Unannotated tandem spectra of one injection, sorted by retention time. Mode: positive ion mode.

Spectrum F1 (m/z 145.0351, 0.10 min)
30-100%: m/z 84.9597, 122.0192
10-30%: m/z 102.9702, 121.9661
0-10%: m/z 56.9652, 62.9294, 78.9971, 85.9633, 86.9558, 97.0076, 100.1120, 103.9555, 104.0085, 116.9721, 118.9673, 120.9807, 123.0228, 126.9721, 135.0078

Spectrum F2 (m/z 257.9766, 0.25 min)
30-100%: m/z 122.9244, 216.9506, 234.9610
10-30%: m/z 84.9597
0-10%: m/z 70.0654, 102.9702, 104.1069, 110.0716, 188.9554, 190.9122, 191.0766, 198.9394, 199.9904, 206.9667, 210.9521, 211.9534, 212.1030, 212.9495, 217.0682, 217.9522, 235.9624

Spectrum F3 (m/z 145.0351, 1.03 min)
30-100%: m/z 84.9597, 122.0192
10-30%: m/z 102.9702, 121.9661
0-10%: m/z 56.9652, 62.9294, 72.0810, 78.9972, 85.9632, 86.9556, 97.0076, 103.9557, 104.0086, 120.0234, 120.9807, 123.0223, 125.9861, 145.0353

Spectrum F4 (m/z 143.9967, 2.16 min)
30-100%: m/z 79.0180, 84.9597
10-30%: m/z 88.0231, 102.9702, 122.0191
0-10%: m/z 56.9652, 70.0128, 97.0076, 120.0235, 120.9807, 121.9661, 143.9968

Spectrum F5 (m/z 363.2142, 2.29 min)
30-100%: m/z 363.2137
10-30%: m/z 57.0702, 149.0230
0-10%: m/z 55.9689

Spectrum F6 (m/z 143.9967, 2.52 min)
30-100%: m/z 79.0180, 84.9597, 88.0231
10-30%: m/z 56.9652, 70.0128, 102.9702, 122.0192
0-10%: m/z 62.9293, 80.0161, 81.0144, 91.0278, 97.0076, 97.0283, 120.0235, 120.9808, 121.9661, 143.9967

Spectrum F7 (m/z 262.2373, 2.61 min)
30-100%: m/z 262.2376
10-30%: m/z 70.0654
0-10%: m/z 81.0699, 90.9767, 110.8611, 119.0855, 130.8313, 146.0179, 158.0814, 202.0632, 248.2273

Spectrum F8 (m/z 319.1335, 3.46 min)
30-100%: m/z 319.1329
10-30%: m/z 148.0755, 166.0858
0-10%: m/z 57.0809, 138.0908, 165.1311, 194.0805, 260.1652, 301.1521

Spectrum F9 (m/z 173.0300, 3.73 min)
30-100%: m/z 122.0192, 150.0141
10-30%: m/z 87.0440, 99.0032, 132.0036, 148.9770
0-10%: m/z 89.9397, 90.9032, 97.0075, 107.9501, 125.9609, 130.0393, 130.9669, 131.9294, 131.9741, 149.9402, 151.0173, 173.0302

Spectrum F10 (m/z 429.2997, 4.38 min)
30-100%: m/z 95.0856, 411.2894
10-30%: m/z 81.0702, 90.0280, 105.0703, 107.0857, 133.1013, 140.0678, 145.1020, 147.1175, 157.1019, 159.1168, 161.1322, 171.1168, 180.1021, 197.1321, 253.1963, 269.1907, 347.4147, 359.2617, 393.2771
0-10%: m/z 125.9821

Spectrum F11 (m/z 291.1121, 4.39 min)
30-100%: m/z 289.0965, 291.1123
0-10%: m/z 95.0853, 166.0863, 227.7851

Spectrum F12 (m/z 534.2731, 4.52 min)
30-100%: m/z 447.2418, 465.2527
10-30%: m/z 362.2326, 411.2205, 429.2316, 466.2557
0-10%: m/z 140.0687, 344.2203, 387.2216, 393.2094, 412.2245, 417.2311, 430.2358, 448.2463, 483.2624, 488.2659, 493.2494

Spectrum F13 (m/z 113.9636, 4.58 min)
30-100%: m/z 71.0294
10-30%: m/z 72.9374, 80.0346, 90.9477
0-10%: m/z 62.0241, 70.0655, 71.9406, 72.0810, 81.0145, 90.0008, 91.0011, 96.0808, 99.0063, 100.0243, 108.9582, 113.9638

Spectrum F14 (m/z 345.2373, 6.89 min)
30-100%: m/z 345.2378
10-30%: m/z 90.9768
0-10%: m/z 67.9970, 125.8658

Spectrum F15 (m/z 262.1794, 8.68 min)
30-100%: m/z 80.9478, 262.1797
10-30%: m/z 58.0656
0-10%: m/z 90.9766, 184.8886

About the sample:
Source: Mus musculus
Mass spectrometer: Q Exactive
Preparation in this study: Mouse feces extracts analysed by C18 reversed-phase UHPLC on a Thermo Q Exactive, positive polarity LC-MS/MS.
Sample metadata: medium: high-fat diet; genotype: wild type; material: feces
Title: SEED - Fpr1
